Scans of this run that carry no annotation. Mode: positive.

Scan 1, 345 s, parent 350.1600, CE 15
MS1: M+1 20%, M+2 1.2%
189.058[1000] / 110.952[831]
125.022[831] / 291.089[800]
226.177[723] / 293.145[723]
127.894[677] / 344.425[615]
209.093[554] / 242.099[539]
166.083[446] / 270.271[446]
319.107[431] / 187.006[369]

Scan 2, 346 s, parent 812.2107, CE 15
812.216[1000] / 799.588[541]
698.751[479] / 620.021[428]
736.712[408] / 383.233[357]
584.552[347] / 722.593[337]
720.157[326] / 738.441[316]
441.713[296] / 548.216[296]
410.158[275] / 573.705[275]

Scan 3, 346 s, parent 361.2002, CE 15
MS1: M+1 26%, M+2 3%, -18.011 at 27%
194.074[1000] / 361.197[979]
267.173[771] / 125.093[730]
140.049[709] / 179.087[667]
275.136[667] / 251.962[646]
188.014[605] / 193.100[563]
221.135[563] / 237.154[542]
174.874[538] / 129.073[516]

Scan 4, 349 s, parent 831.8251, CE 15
830.230[1000] / 463.231[889]
706.986[822] / 111.035[778]
694.477[733] / 321.202[711]
700.319[711] / 192.967[688]
267.061[645] / 322.097[578]
535.879[578] / 554.687[578]
630.903[578] / 691.129[578]

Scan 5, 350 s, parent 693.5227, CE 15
524.235[1000] / 663.245[820]
466.044[744] / 632.287[718]
534.281[667] / 211.169[615]
328.957[590] / 386.180[564]
433.074[564] / 676.284[564]
291.098[539] / 308.153[513]
105.139[506] / 171.072[487]

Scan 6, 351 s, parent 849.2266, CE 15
761.930[1000] / 647.291[952]
730.375[881] / 617.461[857]
395.140[810] / 129.105[738]
177.100[714] / 254.111[714]
565.259[714] / 763.831[714]
360.101[643] / 423.782[619]
728.511[619] / 455.153[595]

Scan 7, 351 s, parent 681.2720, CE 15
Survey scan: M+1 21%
396.865[1000] / 381.125[772]
152.089[607] / 681.265[517]
462.171[506] / 136.076[491]
308.974[430] / 231.215[405]
244.088[392] / 405.192[392]
481.182[354] / 268.091[329]
495.191[329] / 621.736[329]

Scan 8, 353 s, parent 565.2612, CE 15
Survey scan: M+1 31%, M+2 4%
389.229[1000] / 565.264[211]
390.234[144] / 565.256[80]
389.250[61] / 390.224[49]
391.240[44] / 533.669[28]
237.889[27] / 416.842[22]
548.254[21] / 378.069[20]
482.122[20]

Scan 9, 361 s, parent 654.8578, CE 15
185.166[1000] / 213.160[807]
417.718[458] / 180.101[385]
159.092[182] / 654.854[180]
313.233[162] / 284.138[160]
352.164[158] / 376.223[157]
534.274[148] / 136.074[143]
499.751[140] / 256.142[135]

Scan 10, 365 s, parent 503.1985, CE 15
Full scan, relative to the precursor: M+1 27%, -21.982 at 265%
329.176[1000] / 202.084[723]
327.168[364] / 147.045[200]
330.180[185] / 293.155[162]
203.090[118] / 213.090[110]
328.172[80] / 311.164[60]
237.128[58] / 503.199[55]
293.148[51] / 148.075[48]

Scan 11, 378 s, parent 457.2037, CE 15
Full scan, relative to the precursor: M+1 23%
281.172[1000] / 201.054[471]
282.174[176] / 143.050[169]
283.190[155] / 115.053[125]
457.208[118] / 282.180[100]
202.062[99] / 280.216[88]
115.056[88] / 176.125[83]
235.179[76] / 281.134[76]

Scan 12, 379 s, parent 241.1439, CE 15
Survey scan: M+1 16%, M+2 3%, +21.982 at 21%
173.032[1000] / 182.107[719]
202.080[705] / 214.074[624]
159.116[613] / 119.051[591]
187.134[591] / 182.098[574]
156.091[568] / 157.099[545]
228.071[523] / 165.071[522]
129.069[500] / 152.059[477]

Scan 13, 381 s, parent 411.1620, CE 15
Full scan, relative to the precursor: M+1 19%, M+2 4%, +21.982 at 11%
235.131[1000] / 276.234[309]
107.996[226] / 181.099[186]
217.124[177] / 406.318[169]
165.073[165] / 370.250[156]
394.274[151] / 236.133[145]
237.146[142] / 245.185[142]
132.965[140] / 115.901[134]

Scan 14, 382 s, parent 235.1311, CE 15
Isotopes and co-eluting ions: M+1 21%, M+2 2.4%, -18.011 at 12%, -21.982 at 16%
219.038[1000] / 133.100[889]
209.131[844] / 173.134[733]
116.068[689] / 132.905[689]
165.071[667] / 207.977[667]
132.093[645] / 188.104[645]
195.914[645] / 189.052[642]
179.916[619] / 109.102[596]

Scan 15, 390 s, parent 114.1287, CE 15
106.051[1000] / 102.955[458]

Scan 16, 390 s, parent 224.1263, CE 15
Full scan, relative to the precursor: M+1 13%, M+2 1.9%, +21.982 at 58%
150.166[1000] / 134.097[438]
128.062[438] / 184.073[385]
135.081[346] / 198.019[331]
133.103[269] / 189.061[269]
197.133[269] / 152.061[254]
149.122[223] / 143.076[213]
151.077[192] / 157.062[192]

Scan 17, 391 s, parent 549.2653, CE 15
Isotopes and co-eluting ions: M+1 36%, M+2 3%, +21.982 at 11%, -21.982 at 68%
373.240[1000] / 108.123[910]
549.259[817] / 373.230[742]
375.178[724] / 377.228[683]
375.251[637] / 376.220[416]
425.128[390] / 549.270[341]
135.047[304] / 161.132[266]
272.134[260] / 240.014[253]

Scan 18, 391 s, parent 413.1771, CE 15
267.840[1000] / 161.133[939]
237.148[892] / 201.162[816]
183.099[785] / 159.119[693]
152.062[616] / 303.173[616]
360.143[616] / 105.073[600]
137.099[600] / 121.100[585]
181.102[569] / 172.030[539]

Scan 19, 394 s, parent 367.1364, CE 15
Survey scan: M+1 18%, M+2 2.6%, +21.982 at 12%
178.089[1000] / 267.165[958]
169.100[896] / 189.091[812]
250.058[771] / 191.065[750]
239.080[750] / 327.966[729]
193.052[692] / 333.170[688]
147.042[667] / 214.954[667]
271.108[646] / 146.034[625]

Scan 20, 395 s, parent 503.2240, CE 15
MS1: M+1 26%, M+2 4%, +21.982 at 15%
327.169[1000] / 328.173[230]
180.102[95] / 485.252[58]
329.167[42] / 486.255[40]
503.227[35] / 166.086[34]
352.433[32] / 331.149[32]
149.133[25] / 330.176[25]
199.022[23] / 500.232[22]

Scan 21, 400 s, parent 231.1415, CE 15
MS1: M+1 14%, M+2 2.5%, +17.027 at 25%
129.070[1000] / 147.117[981]
132.082[962] / 194.910[942]
173.086[864] / 192.050[864]
115.055[746] / 121.067[746]
132.903[707] / 144.094[707]
217.055[707] / 100.894[667]
155.083[608] / 130.076[548]

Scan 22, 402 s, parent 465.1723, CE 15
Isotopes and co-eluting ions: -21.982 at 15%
432.234[1000] / 273.122[768]
335.241[765] / 289.139[756]
291.161[750] / 227.148[529]
134.105[504] / 122.970[436]
193.973[420] / 137.002[395]
145.106[370] / 285.138[353]
290.138[344] / 366.973[344]

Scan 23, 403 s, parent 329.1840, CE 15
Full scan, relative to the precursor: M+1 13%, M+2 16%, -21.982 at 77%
157.103[1000] / 201.154[964]
256.197[927] / 265.133[746]
212.114[709] / 236.984[655]
178.079[636] / 211.155[618]
221.094[618] / 156.046[600]
197.062[600] / 283.147[600]
189.051[582] / 148.083[563]

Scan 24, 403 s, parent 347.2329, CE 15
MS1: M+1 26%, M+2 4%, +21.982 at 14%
273.191[1000] / 148.926[857]
172.990[821] / 210.112[786]
178.149[768] / 214.103[714]
292.233[714] / 258.115[696]
312.238[643] / 111.011[625]
190.086[607] / 224.117[589]
216.111[571] / 267.088[571]

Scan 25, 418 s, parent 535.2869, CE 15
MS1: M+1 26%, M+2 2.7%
359.257[1000] / 360.258[268]
535.291[240] / 361.232[84]
361.262[69] / 359.217[39]
385.712[34] / 100.852[29]
456.325[28] / 317.193[26]
412.965[26] / 456.548[26]
358.208[24] / 388.192[23]

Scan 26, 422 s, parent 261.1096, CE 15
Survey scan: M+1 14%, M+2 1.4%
243.090[1000] / 107.084[961]
223.129[865] / 120.082[808]
203.043[789] / 153.057[769]
229.047[711] / 181.056[692]
194.021[692] / 179.970[635]
222.143[596] / 165.020[539]
140.065[500] / 177.054[481]

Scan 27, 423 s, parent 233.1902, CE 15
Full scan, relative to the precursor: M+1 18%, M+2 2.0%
136.932[1000] / 221.126[896]
191.942[771] / 149.912[729]
104.059[562] / 150.914[542]
187.026[542] / 115.055[537]
137.026[500] / 161.134[458]
161.119[396] / 225.163[396]
168.923[312]

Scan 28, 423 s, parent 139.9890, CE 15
128.154[1000] / 116.065[738]

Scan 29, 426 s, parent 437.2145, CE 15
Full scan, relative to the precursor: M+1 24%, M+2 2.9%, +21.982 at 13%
437.211[1000] / 261.186[360]
280.762[205] / 362.100[205]
265.180[203] / 271.107[189]
175.911[164] / 261.180[160]
409.078[158] / 434.684[151]
192.903[148] / 223.102[145]
313.326[145] / 393.830[142]

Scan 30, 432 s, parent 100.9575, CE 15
101.295[1000]

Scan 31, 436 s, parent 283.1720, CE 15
156.894[1000] / 174.863[964]
237.103[927] / 162.077[851]
121.100[737] / 217.994[719]
171.852[700] / 251.179[681]
197.106[624] / 141.071[548]
163.005[548] / 217.017[509]
239.053[492] / 112.979[473]

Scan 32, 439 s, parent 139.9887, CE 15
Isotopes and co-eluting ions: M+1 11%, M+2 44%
105.655[1000]

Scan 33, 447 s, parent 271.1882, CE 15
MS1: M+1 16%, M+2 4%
271.187[1000] / 255.213[651]
148.089[336] / 227.004[229]
131.027[228] / 202.260[214]
105.072[200] / 133.100[200]
125.096[193] / 127.058[184]
186.125[165] / 158.893[157]
174.102[157] / 202.130[157]

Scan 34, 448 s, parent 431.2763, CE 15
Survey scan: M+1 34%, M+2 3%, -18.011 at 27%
177.132[1000] / 119.086[750]
404.061[735] / 298.003[703]
417.259[500] / 259.166[469]
313.380[438] / 364.811[438]
373.064[406] / 364.090[375]
296.821[359] / 295.086[328]
248.042[312] / 184.075[281]

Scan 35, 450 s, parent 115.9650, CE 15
115.055[1000]

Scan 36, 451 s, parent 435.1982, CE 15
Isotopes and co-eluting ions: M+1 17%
262.217[1000] / 370.734[939]
139.051[857] / 113.934[796]
296.097[612] / 357.163[571]
425.505[510] / 157.094[490]
418.182[490] / 435.193[490]
156.090[469] / 223.063[469]
159.115[408] / 123.912[401]

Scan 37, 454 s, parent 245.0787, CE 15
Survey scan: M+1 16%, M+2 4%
222.852[1000] / 185.139[977]
227.116[932] / 106.955[750]
106.064[727] / 133.106[523]
201.092[477] / 231.773[477]
137.039[409] / 146.976[386]
149.133[386] / 184.887[386]
230.075[386] / 107.074[364]

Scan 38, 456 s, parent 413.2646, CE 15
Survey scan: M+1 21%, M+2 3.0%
395.182[1000] / 376.461[604]
135.048[583] / 230.085[479]
274.068[438] / 413.266[438]
147.117[417] / 169.019[417]
186.886[417] / 219.867[417]
280.772[396] / 256.084[333]
193.155[312] / 308.720[312]

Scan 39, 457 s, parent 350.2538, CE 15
217.161[1000] / 269.857[853]
122.022[787] / 116.078[754]
262.962[754] / 286.989[738]
115.058[705] / 165.068[688]
103.025[656] / 303.797[656]
338.361[656] / 192.101[639]
329.203[574] / 238.740[558]

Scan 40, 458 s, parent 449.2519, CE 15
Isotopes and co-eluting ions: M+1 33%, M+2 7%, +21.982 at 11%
431.241[1000] / 449.250[938]
286.188[136] / 270.913[111]
275.103[105] / 319.985[94]
403.458[91] / 303.065[88]
321.332[88] / 216.946[85]
432.254[84] / 122.020[79]
192.892[79] / 101.963[79]

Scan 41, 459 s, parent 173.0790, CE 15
130.078[1000] / 124.972[920]
130.063[720] / 107.048[600]
107.061[560]

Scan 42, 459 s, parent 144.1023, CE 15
115.057[1000] / 102.953[885]
133.087[731] / 113.024[690]
128.053[654] / 144.100[577]

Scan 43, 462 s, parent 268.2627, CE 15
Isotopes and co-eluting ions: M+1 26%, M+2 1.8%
140.046[1000] / 209.118[898]
252.270[826] / 153.057[822]
115.057[756] / 209.126[716]
153.070[652] / 131.058[587]
164.081[413] / 149.908[326]
135.115[304]

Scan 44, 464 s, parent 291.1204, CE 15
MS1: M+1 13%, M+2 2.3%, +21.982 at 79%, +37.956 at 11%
237.185[1000] / 193.097[768]
197.131[768] / 148.075[696]
262.715[625] / 249.145[518]
202.080[500] / 209.147[482]
218.133[428] / 240.952[393]
181.096[375] / 123.026[339]
198.103[322] / 153.102[286]

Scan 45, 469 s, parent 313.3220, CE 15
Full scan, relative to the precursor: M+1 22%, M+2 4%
268.267[1000] / 268.259[885]
269.266[417] / 313.326[293]
155.001[272] / 268.285[226]
131.054[222] / 228.862[209]
255.732[196] / 308.063[192]
265.819[176] / 122.014[167]
194.913[163] / 242.196[163]

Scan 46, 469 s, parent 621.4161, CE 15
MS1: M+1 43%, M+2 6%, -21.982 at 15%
621.416[1000] / 255.214[74]
328.408[72] / 338.696[72]
376.746[59] / 255.206[53]
184.076[46] / 339.311[45]
416.430[45] / 243.814[43]
518.660[43] / 601.693[43]
394.087[42] / 456.048[39]

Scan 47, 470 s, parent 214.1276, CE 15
161.043[1000] / 157.069[708]
208.003[512]

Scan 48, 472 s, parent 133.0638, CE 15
120.083[1000] / 100.962[187]

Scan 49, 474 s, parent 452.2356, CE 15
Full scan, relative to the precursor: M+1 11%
444.171[1000] / 316.145[759]
181.899[724] / 371.163[689]
320.000[604] / 184.112[603]
195.066[500] / 196.850[466]
311.833[466] / 147.012[448]
316.854[448] / 321.203[448]
110.058[431] / 197.080[414]

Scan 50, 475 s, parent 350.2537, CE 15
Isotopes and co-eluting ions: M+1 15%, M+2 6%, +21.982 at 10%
115.097[1000] / 275.162[458]
178.918[438] / 131.887[429]
295.127[417] / 213.109[373]
148.092[354] / 172.112[333]
292.113[333] / 210.207[312]

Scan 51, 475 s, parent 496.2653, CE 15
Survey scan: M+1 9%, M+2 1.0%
335.160[1000] / 496.263[961]
243.122[941] / 389.840[647]
323.310[608] / 471.832[588]
460.127[569] / 158.966[471]
146.987[451] / 370.139[451]
261.034[431] / 376.714[431]
427.769[431] / 186.016[412]

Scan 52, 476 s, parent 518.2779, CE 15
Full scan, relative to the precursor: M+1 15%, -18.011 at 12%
518.272[1000] / 402.312[257]
447.730[149] / 111.043[130]
284.776[121] / 191.050[117]
215.094[92] / 212.163[79]
508.542[79] / 501.200[76]
476.267[73] / 516.061[73]
335.154[70] / 380.062[70]

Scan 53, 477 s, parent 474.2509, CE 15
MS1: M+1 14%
352.812[1000] / 474.252[550]
404.139[191] / 323.837[183]
343.236[167] / 377.227[155]
334.047[147] / 337.274[139]
281.128[124] / 351.129[124]
290.785[120] / 186.095[116]
369.118[112] / 440.185[108]

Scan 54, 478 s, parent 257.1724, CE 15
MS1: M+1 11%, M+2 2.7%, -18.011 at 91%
155.085[1000] / 215.894[1000]
179.115[909] / 137.905[788]
133.099[758] / 214.167[727]
185.877[667] / 133.105[485]
225.073[485] / 130.926[455]
150.065[455] / 213.056[455]

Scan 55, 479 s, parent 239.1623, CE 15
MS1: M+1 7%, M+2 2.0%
207.031[1000] / 148.091[591]
201.844[386] / 164.061[383]
179.070[341]

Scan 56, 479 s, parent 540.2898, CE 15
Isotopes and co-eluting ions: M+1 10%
290.999[1000] / 212.963[846]
276.922[718] / 280.871[667]
451.057[667] / 204.026[615]
447.481[615] / 342.763[564]
348.737[564] / 349.064[539]
293.193[513] / 472.312[513]
365.053[487] / 406.876[487]

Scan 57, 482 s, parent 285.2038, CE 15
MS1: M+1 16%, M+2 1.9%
285.200[1000] / 178.065[378]
251.137[232] / 259.079[202]
202.053[185] / 198.100[172]
154.900[159] / 119.002[150]
231.872[150] / 244.887[146]
140.927[142] / 224.938[137]
167.950[133] / 262.077[133]

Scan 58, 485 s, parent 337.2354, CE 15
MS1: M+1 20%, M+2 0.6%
337.236[1000] / 310.859[575]
171.927[381] / 283.261[313]
272.261[291] / 153.026[276]
295.887[269] / 140.164[261]
119.092[254] / 119.835[254]
114.040[246] / 324.996[239]
172.089[231] / 264.813[224]

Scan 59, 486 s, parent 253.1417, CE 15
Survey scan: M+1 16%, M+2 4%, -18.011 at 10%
111.926[1000] / 140.071[532]
173.130[452] / 155.069[436]
166.058[436] / 174.102[436]
158.096[419] / 224.095[339]
138.095[306] / 142.077[306]
131.971[290] / 107.056[242]
115.965[242] / 130.071[242]

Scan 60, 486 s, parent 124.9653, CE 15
110.931[1000]

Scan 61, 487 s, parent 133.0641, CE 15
118.066[1000] / 100.957[682]
117.960[552]

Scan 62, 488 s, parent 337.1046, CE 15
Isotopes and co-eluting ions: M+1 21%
251.900[1000] / 161.854[526]
319.877[516] / 189.999[474]
277.857[464] / 238.990[443]
322.799[441] / 307.931[381]
253.112[371] / 218.242[351]
273.331[340] / 328.882[330]
223.785[320] / 246.967[320]

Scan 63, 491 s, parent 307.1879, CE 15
108.043[1000] / 231.083[1000]
109.086[792] / 289.232[708]
107.049[625]

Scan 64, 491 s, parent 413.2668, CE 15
396.229[1000] / 396.216[311]
371.160[217] / 381.238[211]
239.810[200] / 282.875[200]
368.946[190] / 368.078[184]
397.226[179] / 396.203[157]
148.929[152] / 246.123[130]
263.852[130] / 372.107[125]

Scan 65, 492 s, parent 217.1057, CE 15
115.056[1000] / 135.091[892]
176.145[567] / 143.072[541]
121.099[514] / 136.025[514]
109.077[406]

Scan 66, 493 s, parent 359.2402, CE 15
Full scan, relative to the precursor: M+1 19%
359.240[1000] / 222.922[8]
273.835[8] / 344.248[7]
172.899[6] / 267.300[6]
328.126[6] / 332.767[6]
262.085[6] / 104.936[6]
151.963[6] / 318.787[6]
341.700[6] / 269.317[5]

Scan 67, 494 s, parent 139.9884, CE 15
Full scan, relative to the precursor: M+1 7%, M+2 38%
121.462[1000] / 100.959[894]

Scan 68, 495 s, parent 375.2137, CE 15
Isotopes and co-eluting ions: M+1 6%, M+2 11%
292.206[1000] / 200.907[746]
185.893[729] / 256.163[729]
319.164[373] / 335.121[339]
218.130[305] / 264.122[305]
255.238[288] / 234.143[271]
298.674[254] / 120.883[237]
291.756[237]

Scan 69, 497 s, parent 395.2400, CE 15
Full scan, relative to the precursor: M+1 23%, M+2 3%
395.237[1000] / 310.678[863]
381.930[654] / 312.965[500]
358.200[454] / 185.786[436]
353.825[427] / 160.851[336]
347.747[336] / 368.431[336]
222.182[327] / 384.191[327]
162.982[318] / 301.199[318]

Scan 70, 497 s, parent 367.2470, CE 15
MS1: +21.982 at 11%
367.247[1000] / 264.871[833]
229.146[590] / 291.049[526]
234.241[474] / 216.052[397]
305.196[372] / 131.078[359]
200.038[359] / 349.668[333]
299.768[321] / 132.052[308]
356.424[308] / 321.240[295]

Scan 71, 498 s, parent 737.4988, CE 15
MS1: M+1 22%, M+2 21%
737.502[1000] / 316.940[169]
577.784[126] / 714.373[107]
692.043[96] / 506.533[92]
713.382[79] / 466.770[73]
501.693[68] / 201.118[66]
677.999[64] / 420.146[62]
540.325[60] / 480.353[58]

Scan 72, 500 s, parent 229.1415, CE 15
128.064[1000] / 148.086[532]
189.118[371] / 173.067[323]
175.062[318] / 143.087[306]
212.145[290] / 229.140[274]
213.237[258] / 146.083[242]
212.102[226]

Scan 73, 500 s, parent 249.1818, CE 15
238.129[1000] / 160.096[845]
111.081[615] / 134.097[596]
139.040[500] / 163.008[500]
137.049[442] / 107.032[437]
150.915[404] / 191.001[404]
149.023[364] / 141.910[289]
184.891[289]

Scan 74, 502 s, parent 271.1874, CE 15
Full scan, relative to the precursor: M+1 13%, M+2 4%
167.074[1000] / 104.877[884]
198.094[837] / 154.801[814]
129.071[768] / 145.104[651]
181.090[535] / 106.087[512]
157.066[442] / 190.064[442]
243.176[419] / 165.046[396]
180.080[391] / 132.131[349]

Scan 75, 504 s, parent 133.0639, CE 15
102.988[1000] / 129.000[349]

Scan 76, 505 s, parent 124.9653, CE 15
119.694[1000]

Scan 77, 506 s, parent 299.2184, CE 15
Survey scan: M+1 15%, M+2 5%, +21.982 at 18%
261.063[1000] / 200.081[776]
128.131[716] / 238.134[537]
256.829[507] / 299.219[478]
273.163[463] / 156.079[433]
115.966[328] / 171.013[313]
158.867[284] / 256.992[254]
146.096[224] / 223.904[224]

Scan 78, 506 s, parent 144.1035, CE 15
104.190[1000] / 115.055[328]

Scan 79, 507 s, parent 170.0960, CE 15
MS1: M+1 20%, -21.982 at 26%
143.057[1000] / 151.057[968]
170.100[968] / 127.658[484]

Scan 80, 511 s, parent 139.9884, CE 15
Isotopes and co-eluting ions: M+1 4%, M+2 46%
136.737[1000] / 115.055[857]
105.836[821] / 111.333[750]
134.530[643]

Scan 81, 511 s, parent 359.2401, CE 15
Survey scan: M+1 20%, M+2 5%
359.243[1000] / 318.031[76]
128.952[73] / 233.977[67]
316.177[64] / 240.272[55]
248.979[55] / 264.320[52]
323.195[52] / 265.206[49]
175.028[47] / 119.086[44]
171.063[44] / 185.890[44]

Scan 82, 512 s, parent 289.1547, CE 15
228.154[1000] / 267.059[636]
204.086[527] / 251.047[509]
165.110[455] / 112.088[436]
153.077[436] / 247.101[400]
260.146[400] / 166.972[345]
248.891[306] / 188.875[290]
175.917[273] / 253.292[273]

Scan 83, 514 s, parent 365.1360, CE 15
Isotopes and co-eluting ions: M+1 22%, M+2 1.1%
324.326[1000] / 131.086[855]
324.317[772] / 285.011[676]
116.981[656] / 184.115[597]
324.337[566] / 265.817[557]
229.076[537] / 151.004[452]
365.133[398]

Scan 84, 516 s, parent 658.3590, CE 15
658.361[1000] / 609.735[81]
504.175[69] / 622.660[59]
411.929[55] / 355.117[53]
514.720[53] / 535.376[52]
508.563[51] / 520.427[51]
240.753[50] / 586.443[49]
259.963[47] / 604.998[46]

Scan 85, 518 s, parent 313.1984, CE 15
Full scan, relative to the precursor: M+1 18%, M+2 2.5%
174.100[1000] / 124.111[815]
246.224[556]

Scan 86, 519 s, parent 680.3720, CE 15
680.371[1000] / 341.018[840]
184.893[780] / 611.207[760]
310.118[600] / 424.818[520]
271.793[500] / 470.708[500]
226.023[480] / 372.010[480]
514.652[460] / 338.161[440]
447.732[440] / 640.780[440]

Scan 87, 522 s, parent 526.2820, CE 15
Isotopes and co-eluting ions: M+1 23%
526.279[1000] / 122.944[578]
159.910[270] / 215.123[270]
218.817[256] / 327.107[224]
351.197[224] / 452.810[210]
430.672[184] / 473.390[171]
162.997[164] / 369.384[164]
404.090[164] / 214.904[158]

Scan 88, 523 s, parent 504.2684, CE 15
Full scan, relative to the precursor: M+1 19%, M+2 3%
504.268[1000] / 294.921[513]
241.105[413] / 416.405[400]
285.702[388] / 184.889[362]
291.807[275] / 207.025[237]
420.219[237] / 467.208[237]
428.712[225] / 231.084[213]
302.800[213] / 280.971[200]

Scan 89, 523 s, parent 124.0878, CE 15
124.080[1000]

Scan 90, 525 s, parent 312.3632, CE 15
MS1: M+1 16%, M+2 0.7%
312.365[1000] / 149.023[942]
150.028[204] / 121.030[163]
279.233[155] / 268.860[110]
150.956[106] / 147.966[102]
207.118[94] / 211.097[94]
190.078[90] / 276.000[90]
242.974[86] / 146.959[82]

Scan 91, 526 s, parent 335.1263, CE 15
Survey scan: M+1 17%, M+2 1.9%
335.124[1000] / 335.131[811]
149.026[88] / 265.126[71]
252.044[50] / 276.228[46]
318.171[44] / 200.860[40]
273.884[36] / 237.111[31]
281.033[31]

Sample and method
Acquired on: Waters SYNAPT G2-S
